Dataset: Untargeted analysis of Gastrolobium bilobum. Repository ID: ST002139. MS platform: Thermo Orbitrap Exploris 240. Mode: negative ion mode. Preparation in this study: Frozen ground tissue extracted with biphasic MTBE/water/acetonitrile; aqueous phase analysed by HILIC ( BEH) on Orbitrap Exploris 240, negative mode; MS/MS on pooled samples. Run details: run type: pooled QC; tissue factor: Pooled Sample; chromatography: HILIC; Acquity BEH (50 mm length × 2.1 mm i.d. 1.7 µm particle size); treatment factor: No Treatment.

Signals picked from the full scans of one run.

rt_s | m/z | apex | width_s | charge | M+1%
76 | 179.0384 | 1.7e5 | 3 | - | -
76 | 387.1340 | 1.7e5 | 3 | - | -
76 | 168.8361 | 5.4e4 | 2 | - | -
76 | 335.8909 | 7.0e4 | 6 | - | -
76 | 441.1613 | 2.0e5 | 1 | - | -
77 | 103.0036 | 5.2e5 | 1 | - | -
77 | 284.0356 | 2.2e5 | 2 | - | -
77 | 390.8704 | 6.9e4 | 6 | - | -
77 | 118.0226 | 6.4e5 | 1 | - | -
77 | 310.0611 | 5.2e5 | 2 | - | -
77 | 360.0549 | 5.3e5 | 2 | 1 | 12
77 | 363.1564 | 7.0e4 | 2 | - | -
77 | 442.1649 | 6.1e4 | 1 | - | -
77 | 361.0888 | 5.9e4 | 4 | - | -
77 | 410.0516 | 1.2e5 | 2 | - | -
77 | 519.1719 | 1.0e5 | 2 | - | -
77 | 465.1443 | 5.2e4 | 2 | - | -
77 | 157.8719 | 1.3e5 | 13 | - | -
77 | 311.0623 | 1.2e5 | 2 | - | -
77 | 105.0100 | 6.7e4 | 1 | - | -
77 | 291.0358 | 1.3e5 | 4 | - | -
78 | 232.7639 | 5.9e4 | 3 | - | -
78 | 288.9653 | 3.3e5 | 2 | 1 | 18
78 | 379.8646 | 6.5e4 | 3 | - | -
78 | 271.9080 | 6.1e4 | 3 | - | -
78 | 352.8457 | 5.7e4 | 2 | - | -
78 | 301.0153 | 4.7e5 | 2 | - | -
78 | 350.0730 | 4.0e5 | 2 | 1 | 19
78 | 224.8034 | 1.0e5 | 4 | - | -
78 | 284.9316 | 8.9e4 | 4 | - | -
78 | 310.9473 | 7.9e4 | 2 | - | -
78 | 326.9212 | 5.8e4 | 1 | - | -
78 | 505.2290 | 5.3e4 | 2 | - | -
78 | 73.0295 | 3.1e5 | 2 | - | -
78 | 231.0122 | 1.5e5 | 2 | - | -
78 | 216.9155 | 1.3e5 | 2 | - | -
78 | 273.0019 | 1.0e5 | 2 | - | -
78 | 274.9497 | 9.5e4 | 2 | - | -
78 | 436.0733 | 6.5e4 | 2 | - | -
78 | 261.9417 | 5.7e4 | 3 | - | -
78 | 281.0089 | 5.6e4 | 1 | - | -
78 | 214.9488 | 5.0e4 | 4 | - | -
78 | 146.0346 | 5.0e4 | 2 | - | -
78 | 216.9441 | 6.4e5 | 3 | 1 | 9
78 | 206.9153 | 4.6e5 | 3 | - | -
78 | 297.0464 | 3.0e5 | 2 | 1 | 15
78 | 233.9357 | 2.2e5 | 3 | - | -
78 | 214.9178 | 2.1e5 | 3 | - | -
78 | 242.8920 | 1.9e5 | 3 | - | -
78 | 257.0280 | 1.7e5 | 2 | - | -
78 | 199.9419 | 1.0e5 | 3 | - | -
78 | 235.9187 | 9.7e4 | 2 | - | -
78 | 316.7390 | 8.2e4 | 2 | - | -
78 | 533.1880 | 8.1e4 | 1 | - | -
78 | 388.8901 | 7.9e4 | 2 | - | -
78 | 461.1666 | 1.9e5 | 1 | 1 | 20
78 | 257.9474 | 1.8e5 | 3 | - | -
78 | 362.8747 | 1.8e5 | 4 | 1 | 35
78 | 201.9970 | 1.5e5 | 2 | - | -
78 | 433.2079 | 1.1e5 | 2 | - | -
78 | 296.9303 | 8.7e4 | 2 | - | -
78 | 68.9958 | 8.2e4 | 2 | - | -
78 | 172.9543 | 6.8e4 | 4 | - | -
78 | 59.0138 | 3.5e5 | 3 | - | -
78 | 478.1568 | 1.9e5 | 1 | - | -
78 | 269.9110 | 1.6e5 | 3 | - | -
78 | 244.8891 | 1.5e5 | 3 | - | -
78 | 243.8812 | 8.1e4 | 2 | - | -
78 | 189.8527 | 5.2e4 | 6 | - | -
78 | 311.9239 | 5.2e4 | 4 | - | -
78 | 215.9471 | 5.0e4 | 2 | - | -
79 | 208.9123 | 1.7e5 | 3 | - | -
79 | 277.8609 | 9.4e4 | 2 | - | -
79 | 178.8152 | 6.5e4 | 6 | - | -
79 | 302.0188 | 6.4e4 | 2 | - | -
79 | 287.9574 | 6.1e4 | 2 | - | -
79 | 261.8924 | 1.6e5 | 2 | - | -
79 | 192.8996 | 1.2e5 | 3 | - | -
79 | 279.8578 | 1.0e5 | 1 | - | -
79 | 186.0560 | 4.5e5 | 1 | 1 | 13
79 | 136.8630 | 4.1e5 | 8 | - | -
79 | 257.8192 | 3.8e5 | 2 | - | -
79 | 159.0299 | 2.4e5 | 2 | - | -
79 | 241.8842 | 1.3e5 | 2 | - | -
79 | 259.8162 | 1.3e5 | 1 | - | -
79 | 299.8662 | 1.1e5 | 1 | - | -
79 | 185.9262 | 8.9e4 | 2 | - | -
79 | 197.8080 | 8.6e4 | 1 | - | -
79 | 185.0067 | 8.5e4 | 4 | - | -
79 | 71.0139 | 5.6e4 | 4 | - | -
79 | 189.0041 | 5.6e5 | 2 | 1 | 9
79 | 245.1296 | 4.8e5 | 1 | 1 | 18
79 | 291.1351 | 4.0e5 | 1 | 1 | 20
79 | 255.8221 | 3.8e5 | 1 | - | -
79 | 161.0092 | 1.9e5 | 2 | - | -
79 | 297.8692 | 1.1e5 | 1 | - | -
79 | 138.8602 | 8.9e4 | 7 | - | -
79 | 288.9291 | 7.8e4 | 2 | - | -
79 | 195.8109 | 7.2e4 | 3 | - | -
79 | 308.0623 | 6.7e4 | 3 | - | -
